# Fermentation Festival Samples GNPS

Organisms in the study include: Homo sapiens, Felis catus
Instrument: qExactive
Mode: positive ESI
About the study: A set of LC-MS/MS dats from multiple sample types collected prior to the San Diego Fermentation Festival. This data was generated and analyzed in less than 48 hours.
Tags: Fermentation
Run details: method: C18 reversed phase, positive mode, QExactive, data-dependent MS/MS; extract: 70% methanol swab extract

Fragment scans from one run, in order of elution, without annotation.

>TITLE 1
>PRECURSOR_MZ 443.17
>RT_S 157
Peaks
233.0781 100
291.0337 34
273.0231 34
149.0596 26
247.0075 9
105.0338 6
187.0076 4
//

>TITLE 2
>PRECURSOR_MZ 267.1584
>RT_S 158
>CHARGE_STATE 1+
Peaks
209.1169 100
267.1566 67
249.1483 27
191.1063 18
249.1118 15
149.0960 13
167.1064 12
189.1271 11
231.1374 11
207.1376 10
//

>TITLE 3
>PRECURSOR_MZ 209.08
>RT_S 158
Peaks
177.0544 100
209.0805 57
191.0700 54
149.0596 53
145.0283 37
121.0648 33
103.0545 17
131.0492 15
181.0857 15
153.0543 13
//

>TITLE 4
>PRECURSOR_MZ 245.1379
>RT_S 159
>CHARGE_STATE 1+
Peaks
125.0961 100
189.1120 60
245.1380 38
227.1274 27
171.1013 26
107.0858 20
135.0804 9
153.0907 8
143.1067 5
//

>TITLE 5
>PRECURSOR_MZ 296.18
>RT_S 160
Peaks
133.0858 100
102.0679 36
198.0152 25
268.0580 24
197.0116 21
105.0335 17
177.1121 14
124.0807 12
226.1437 11
216.0257 10
//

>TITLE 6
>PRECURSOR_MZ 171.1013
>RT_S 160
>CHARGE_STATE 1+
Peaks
125.0961 100
107.0857 67
135.0802 12
111.0806 11
101.0963 9
171.1003 5
153.0907 5
117.0700 4
//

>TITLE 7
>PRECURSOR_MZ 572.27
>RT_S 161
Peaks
167.0701 100
193.0858 36
163.0751 26
181.0858 10
355.1534 10
233.1168 6
161.0594 6
179.0702 6
323.1273 6
177.0908 5
//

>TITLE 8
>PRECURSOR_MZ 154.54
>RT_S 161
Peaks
105.0338 100
109.1014 29
113.9638 26
119.0017 17
140.0465 13
145.0169 11
100.9913 11
131.9741 6
137.0958 6
106.0371 5
//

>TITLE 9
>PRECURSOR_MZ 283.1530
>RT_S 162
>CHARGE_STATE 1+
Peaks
283.1511 100
107.0494 21
183.1015 14
165.0909 13
265.1425 6
125.0600 5
137.0959 5
223.1324 4
123.0807 4
247.1323 4
//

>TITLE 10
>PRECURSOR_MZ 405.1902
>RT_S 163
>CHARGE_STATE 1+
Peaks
167.0701 100
193.0857 24
163.0751 19
161.0595 10
131.0491 6
181.0856 6
107.0494 5
//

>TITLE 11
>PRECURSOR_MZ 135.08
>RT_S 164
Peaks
135.0804 100
107.0858 42
117.0700 14
107.0493 7
105.0702 6
115.0544 4
109.0649 2
//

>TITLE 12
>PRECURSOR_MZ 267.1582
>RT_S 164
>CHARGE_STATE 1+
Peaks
209.1169 100
249.1481 38
267.1567 31
191.1064 26
167.1065 22
189.1271 21
207.1376 18
231.1375 18
149.0960 15
123.0804 13
//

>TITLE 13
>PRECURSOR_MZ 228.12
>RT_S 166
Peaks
149.0596 100
105.0338 28
//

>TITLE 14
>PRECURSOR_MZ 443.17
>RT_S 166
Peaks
233.0780 100
291.0337 37
273.0231 35
149.0596 29
247.0073 9
105.0337 8
187.0079 5
//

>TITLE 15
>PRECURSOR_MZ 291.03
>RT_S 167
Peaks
247.0075 100
273.0231 51
291.0337 51
220.9920 41
105.0337 29
261.0232 10
116.9663 6
//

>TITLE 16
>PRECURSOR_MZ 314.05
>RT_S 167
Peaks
247.0075 100
220.9921 53
291.0336 42
273.0232 34
105.0337 32
261.0231 12
152.0422 8
116.9665 7
151.0385 5
//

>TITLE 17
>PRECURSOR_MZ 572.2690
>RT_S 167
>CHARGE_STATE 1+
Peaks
167.0701 100
193.0858 33
163.0751 22
181.0858 10
355.1537 8
233.1161 6
323.1282 5
161.0594 5
151.0751 5
177.0907 4
//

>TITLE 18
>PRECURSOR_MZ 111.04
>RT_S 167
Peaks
111.0806 100
111.0445 30
111.5276 3
//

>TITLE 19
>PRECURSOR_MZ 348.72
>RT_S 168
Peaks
133.0858 100
102.0678 34
177.1122 16
124.0804 11
131.0701 4
//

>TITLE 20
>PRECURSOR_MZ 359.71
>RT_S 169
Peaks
133.0858 100
177.1117 46
149.0595 30
337.1693 24
105.0337 15
221.1379 14
240.1116 11
218.0984 10
144.0770 9
283.1762 9
//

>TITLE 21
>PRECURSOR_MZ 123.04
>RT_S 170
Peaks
105.0338 100
//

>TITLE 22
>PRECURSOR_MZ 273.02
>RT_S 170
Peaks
247.0076 100
220.9920 70
105.0337 58
273.0231 25
261.0231 13
116.9663 8
229.0447 7
204.9972 5
202.9812 5
219.0131 4
//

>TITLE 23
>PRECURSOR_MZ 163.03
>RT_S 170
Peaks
139.9820 100
116.9663 27
163.0275 19
119.0017 17
100.9913 10
105.0338 9
131.0491 5
145.0171 5
//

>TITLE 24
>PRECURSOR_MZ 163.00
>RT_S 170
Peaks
139.9820 100
116.9663 27
119.0017 16
100.9913 11
105.0338 8
131.0492 4
145.0170 4
//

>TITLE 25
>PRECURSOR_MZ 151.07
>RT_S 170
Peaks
107.0396 100
105.0338 68
106.0371 57
107.0858 16
105.0702 5
133.1009 5
109.0648 4
//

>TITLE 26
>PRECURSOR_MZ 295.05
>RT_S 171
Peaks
197.0119 100
267.0536 54
215.0224 35
179.0013 22
285.0640 14
237.0907 7
295.0484 6
135.0804 6
159.1167 5
249.0425 5
//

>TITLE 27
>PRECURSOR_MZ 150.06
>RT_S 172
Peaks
150.0629 100
106.0371 50
105.0338 15
//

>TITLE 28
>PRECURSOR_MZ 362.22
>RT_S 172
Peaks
133.0858 100
102.0678 43
177.1120 16
124.0808 13
149.0596 9
105.0338 5
//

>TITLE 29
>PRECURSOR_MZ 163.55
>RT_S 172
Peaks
139.9820 100
116.9663 31
140.9819 27
105.0338 9
117.9662 5
131.0491 5
119.0017 5
//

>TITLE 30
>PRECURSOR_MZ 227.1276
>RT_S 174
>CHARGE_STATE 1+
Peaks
163.1116 100
121.0285 87
135.1168 57
121.1013 50
227.1272 50
123.0805 44
145.1010 34
181.1221 33
107.0858 32
165.0546 28
//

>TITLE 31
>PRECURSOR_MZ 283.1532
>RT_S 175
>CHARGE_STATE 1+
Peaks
107.0494 100
283.1507 34
265.1423 31
223.1324 30
247.1326 21
205.1219 19
101.0599 12
149.0231 11
189.1272 10
163.1117 10
//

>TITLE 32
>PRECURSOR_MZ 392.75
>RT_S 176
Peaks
149.0232 100
150.0265 52
133.0858 48
102.0679 18
177.1119 10
124.0807 7
146.0936 4
//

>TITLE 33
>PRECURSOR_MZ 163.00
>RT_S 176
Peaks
139.9820 100
116.9663 21
105.0338 12
//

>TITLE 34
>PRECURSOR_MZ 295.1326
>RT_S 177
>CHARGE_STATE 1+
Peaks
237.0907 100
211.0753 15
199.0754 11
219.0805 9
153.0910 8
135.0804 6
225.0905 5
209.1171 5
149.1324 5
107.0859 5
//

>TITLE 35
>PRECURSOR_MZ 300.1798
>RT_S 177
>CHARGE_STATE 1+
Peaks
265.1431 100
223.1324 75
183.1015 68
247.1321 61
123.0443 26
205.1219 24
282.1803 16
101.0599 14
137.0961 14
283.1538 12
//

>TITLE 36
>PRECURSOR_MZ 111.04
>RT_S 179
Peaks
111.0806 100
111.0443 53
//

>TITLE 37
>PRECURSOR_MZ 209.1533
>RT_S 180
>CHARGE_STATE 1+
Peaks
111.0442 100
163.1114 67
135.1166 56
111.0806 55
153.0908 51
153.1271 50
107.0857 47
133.1011 47
109.1014 45
149.0595 44
//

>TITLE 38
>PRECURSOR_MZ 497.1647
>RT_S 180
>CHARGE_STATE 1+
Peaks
151.0388 100
185.0806 15
169.0493 13
295.0805 8
153.0543 5
125.0597 4
//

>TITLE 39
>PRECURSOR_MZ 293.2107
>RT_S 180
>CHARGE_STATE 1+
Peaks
127.1118 100
123.0806 85
147.1168 84
125.0962 81
153.0909 78
107.0858 77
149.0961 73
119.0857 69
133.1011 65
109.1015 62
//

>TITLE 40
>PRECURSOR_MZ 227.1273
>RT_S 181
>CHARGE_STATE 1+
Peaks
121.0285 100
163.1115 43
165.0545 30
135.1167 25
227.1271 24
181.1219 23
111.0443 19
153.1273 16
121.1012 12
145.1011 12
//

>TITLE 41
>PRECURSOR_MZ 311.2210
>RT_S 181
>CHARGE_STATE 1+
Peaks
127.1118 100
107.0857 96
125.0961 80
171.1168 66
119.0856 63
123.0806 58
189.1271 58
127.0754 56
175.1478 54
155.1065 54
//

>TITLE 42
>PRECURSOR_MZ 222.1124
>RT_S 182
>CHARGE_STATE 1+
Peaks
222.1121 100
176.1068 86
150.0911 33
194.1174 13
204.1013 11
136.0754 10
108.0808 7
148.1116 4
//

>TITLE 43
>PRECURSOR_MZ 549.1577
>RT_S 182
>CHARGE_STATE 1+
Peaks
549.1569 100
181.0497 40
515.6218 5
379.4242 5
202.7881 5
105.9667 4
132.8724 4
//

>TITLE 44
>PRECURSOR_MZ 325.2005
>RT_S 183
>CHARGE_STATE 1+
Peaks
325.1982 100
181.0495 39
289.1793 23
125.0962 22
123.0804 21
109.0648 18
307.1893 16
107.0858 15
205.1216 14
209.1155 14
//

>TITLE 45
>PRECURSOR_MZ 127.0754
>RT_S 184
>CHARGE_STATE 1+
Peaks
109.1014 100
127.0754 80
109.0649 50
109.0284 5
//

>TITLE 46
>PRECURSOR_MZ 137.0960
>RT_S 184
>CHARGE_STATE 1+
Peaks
137.0961 100
109.1015 51
119.0857 34
109.0652 16
122.0362 5
107.0857 2
//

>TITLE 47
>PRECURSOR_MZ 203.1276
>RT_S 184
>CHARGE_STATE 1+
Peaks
139.1116 100
121.1013 72
203.1271 35
138.9857 15
111.1172 12
107.0858 10
145.1007 10
149.0955 8
147.1173 5
119.0858 5
//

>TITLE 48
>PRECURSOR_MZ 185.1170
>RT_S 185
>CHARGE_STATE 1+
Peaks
121.1013 100
139.1116 51
185.1152 23
107.0856 20
111.1170 12
149.0961 12
153.0546 11
131.0853 10
167.1066 9
111.0807 7
//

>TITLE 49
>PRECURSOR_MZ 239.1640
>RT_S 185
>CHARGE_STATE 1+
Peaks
221.1531 100
193.1585 76
141.0911 61
125.0964 50
186.0620 49
133.1012 48
153.0912 45
151.1116 43
239.1620 42
221.1176 37
//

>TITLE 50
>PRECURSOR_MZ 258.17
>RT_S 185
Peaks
155.1065 100
104.0709 23
137.0960 21
119.0857 15
109.1014 14
222.1485 9
240.1590 7
//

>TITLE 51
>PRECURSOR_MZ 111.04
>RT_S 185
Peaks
101.3111 100
//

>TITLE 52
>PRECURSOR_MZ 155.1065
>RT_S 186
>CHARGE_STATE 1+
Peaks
109.1014 100
137.0959 41
155.1065 32
113.9638 30
119.0856 29
127.1117 22
113.0598 15
101.0601 7
109.0651 5
131.9744 4
//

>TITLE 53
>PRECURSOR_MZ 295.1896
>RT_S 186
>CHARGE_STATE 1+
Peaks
209.1171 100
127.1119 33
295.1875 31
191.1066 29
125.0597 28
167.1068 20
163.1115 19
121.1013 18
155.1066 15
181.1221 15
//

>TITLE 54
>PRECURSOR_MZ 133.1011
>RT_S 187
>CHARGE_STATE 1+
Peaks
133.1011 100
105.0702 71
131.0855 5
//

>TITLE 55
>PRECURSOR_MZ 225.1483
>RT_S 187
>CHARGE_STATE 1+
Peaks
155.1064 100
225.1479 91
207.1377 64
119.0493 62
123.1169 51
133.1011 40
123.0804 38
107.0857 36
109.0650 35
163.0753 29
//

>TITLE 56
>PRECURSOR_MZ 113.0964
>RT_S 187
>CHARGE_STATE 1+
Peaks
113.0960 100
105.6392 6
//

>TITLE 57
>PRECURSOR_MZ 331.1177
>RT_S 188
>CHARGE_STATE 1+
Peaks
253.0854 100
161.0592 48
225.0908 40
137.0596 30
149.0599 26
221.0591 25
331.1156 22
285.1118 20
241.0854 16
281.0808 14
//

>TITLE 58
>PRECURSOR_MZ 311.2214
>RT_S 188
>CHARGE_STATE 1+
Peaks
125.0961 100
127.1117 78
107.0858 74
123.0806 57
275.1997 52
189.1271 46
175.1479 45
155.1063 45
225.1116 44
165.1272 42
//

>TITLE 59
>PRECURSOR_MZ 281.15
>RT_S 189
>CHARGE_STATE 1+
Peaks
211.0752 100
225.0908 33
281.1518 33
197.0595 21
199.0752 13
239.1063 11
221.1164 9
133.0649 7
107.0494 7
213.0907 6
//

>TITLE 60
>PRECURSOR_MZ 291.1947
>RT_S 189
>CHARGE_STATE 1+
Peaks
147.1167 100
137.0959 47
135.0804 45
215.1428 42
145.1009 40
273.1845 35
133.1011 32
119.0855 24
291.1938 23
173.1324 21
//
